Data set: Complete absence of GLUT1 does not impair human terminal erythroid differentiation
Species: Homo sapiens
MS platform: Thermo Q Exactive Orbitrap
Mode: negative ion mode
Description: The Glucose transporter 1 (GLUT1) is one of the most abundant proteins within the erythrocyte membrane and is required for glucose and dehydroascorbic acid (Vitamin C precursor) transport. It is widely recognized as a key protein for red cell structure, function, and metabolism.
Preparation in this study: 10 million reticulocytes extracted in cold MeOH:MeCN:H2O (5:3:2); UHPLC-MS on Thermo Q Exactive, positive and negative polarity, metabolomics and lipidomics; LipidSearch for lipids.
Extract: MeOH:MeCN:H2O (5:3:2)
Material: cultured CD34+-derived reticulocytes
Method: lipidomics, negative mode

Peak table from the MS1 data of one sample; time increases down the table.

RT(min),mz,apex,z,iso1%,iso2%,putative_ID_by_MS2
0.20,302.0517,2.2e7,-,-,-,C11H12NO9-
0.20,320.0622,2.2e7,-,-,-,C11H14NO10-
0.20,240.0510,7.9e6,-,-,-,
0.20,338.9885,4.8e6,-,-,-,
0.20,426.0222,4.7e6,-,-,-,
0.20,264.9518,4.6e6,-,-,-,
0.20,166.9740,1.2e6,-,-,-,
0.22,306.0765,3.0e7,-,-,-,
0.22,328.0585,7.0e6,-,-,-,
0.22,342.0442,6.5e6,-,-,-,C11H13NNaO10-
0.22,146.0447,3.2e6,-,-,-,
0.22,161.0445,2.8e6,-,-,-,
0.22,346.0558,2.6e6,-,-,-,
0.22,286.9341,1.6e6,-,-,-,
0.22,171.0055,1.6e6,-,-,-,
0.22,628.0562,1.2e6,-,-,-,
0.22,132.0290,1.2e6,-,-,-,
0.22,259.0224,1.1e6,-,-,-,
0.22,360.9708,1.0e6,-,-,-,
0.22,364.0263,9.0e5,-,-,-,
0.22,128.0340,8.5e5,-,-,-,
0.22,196.0604,4.7e5,-,-,-,
0.24,237.0911,1.7e8,-,-,-,
0.24,215.0323,1.5e8,1,6,33,
0.24,297.0469,2.0e7,-,-,-,
0.24,208.8447,5.0e6,-,-,-,
0.24,150.8855,4.9e6,-,-,-,
0.24,284.7750,4.7e6,-,-,-,
0.24,152.8825,4.4e6,-,-,-,
0.24,212.8389,3.0e6,-,-,-,
0.24,294.8424,2.9e6,-,-,-,
0.24,311.0242,2.1e6,-,-,-,
0.24,234.8686,2.1e6,-,-,-,
0.24,292.8278,1.5e6,-,-,-,
0.24,236.8657,1.4e6,-,-,-,
0.24,203.0200,1.1e6,-,-,-,
0.24,308.8015,4.6e5,-,-,-,
0.26,292.8456,5.7e6,-,-,-,
0.26,338.9373,5.5e6,-,-,-,
0.26,314.8930,5.4e6,-,-,-,
0.26,316.8899,5.3e6,-,-,-,
0.26,290.8485,4.2e6,-,-,-,
0.26,340.9342,4.0e6,-,-,-,
0.26,256.9341,4.0e6,-,-,-,
0.26,258.9313,2.5e6,-,-,-,
0.26,234.8866,2.5e6,-,-,-,
0.26,232.8894,2.3e6,-,-,-,
0.26,396.8959,2.0e6,-,-,-,
0.26,398.8929,2.0e6,-,-,-,
0.26,318.8869,1.9e6,-,-,-,
0.26,417.1550,1.8e6,-,-,-,
0.26,374.8485,1.7e6,-,-,-,
0.26,332.8639,1.6e6,-,-,-,
0.26,330.8670,1.5e6,-,-,-,
0.26,435.0119,1.4e6,-,-,-,
0.26,478.8987,1.3e6,-,-,-,
0.26,377.0533,1.3e6,-,-,-,
0.26,480.8960,1.2e6,-,-,-,
0.26,174.9301,1.2e6,-,-,-,
0.26,316.8721,1.0e6,-,-,-,
0.26,414.8670,1.0e6,-,-,-,
0.26,517.0150,9.5e5,-,-,-,
0.26,412.8701,9.4e5,-,-,-,
0.26,472.8257,9.2e5,-,-,-,
0.26,538.8541,8.9e5,-,-,-,
0.26,437.0086,8.5e5,-,-,-,
0.26,562.9013,8.1e5,-,-,-,
0.26,176.9272,7.2e5,-,-,-,
0.26,313.0213,7.0e5,-,-,-,
0.26,272.9083,6.5e5,-,-,-,
0.26,318.8690,6.4e5,-,-,-,
0.26,400.8898,5.9e5,-,-,-,
0.26,376.8279,5.6e5,-,-,-,
0.26,334.8611,5.5e5,-,-,-,
0.26,379.0502,5.4e5,-,-,-,
0.26,519.0120,5.1e5,-,-,-,
0.26,145.9979,5.0e5,-,-,-,
0.26,250.8427,4.3e5,-,-,-,
0.26,176.9093,2.8e5,-,-,-,
0.26,452.9825,2.8e5,-,-,-,
0.26,601.0138,2.5e5,-,-,-,
0.26,344.0324,1.8e5,-,-,-,
0.28,319.0946,1.7e7,1,10,4,
0.28,362.9819,8.0e6,1,9,32,
0.28,280.9786,6.9e6,1,6,33,
0.28,179.0553,5.7e6,1,7,-,
0.28,198.9749,2.7e6,-,-,-,
0.28,420.9405,2.5e6,-,-,-,
0.28,178.9718,2.5e6,-,-,-,
0.28,258.9132,2.4e6,-,-,-,
0.28,502.9437,1.8e6,-,-,-,
0.28,340.9168,1.7e6,-,-,-,
0.28,422.9375,1.7e6,-,-,-,
0.28,459.0566,1.5e6,-,-,-,
0.28,354.9113,1.4e6,-,-,-,
0.28,518.9176,1.2e6,-,-,-,
0.28,584.9469,1.2e6,-,-,-,
0.28,436.9143,1.2e6,-,-,-,
0.28,541.0595,1.1e6,-,-,-,
0.28,600.9209,1.1e6,-,-,-,
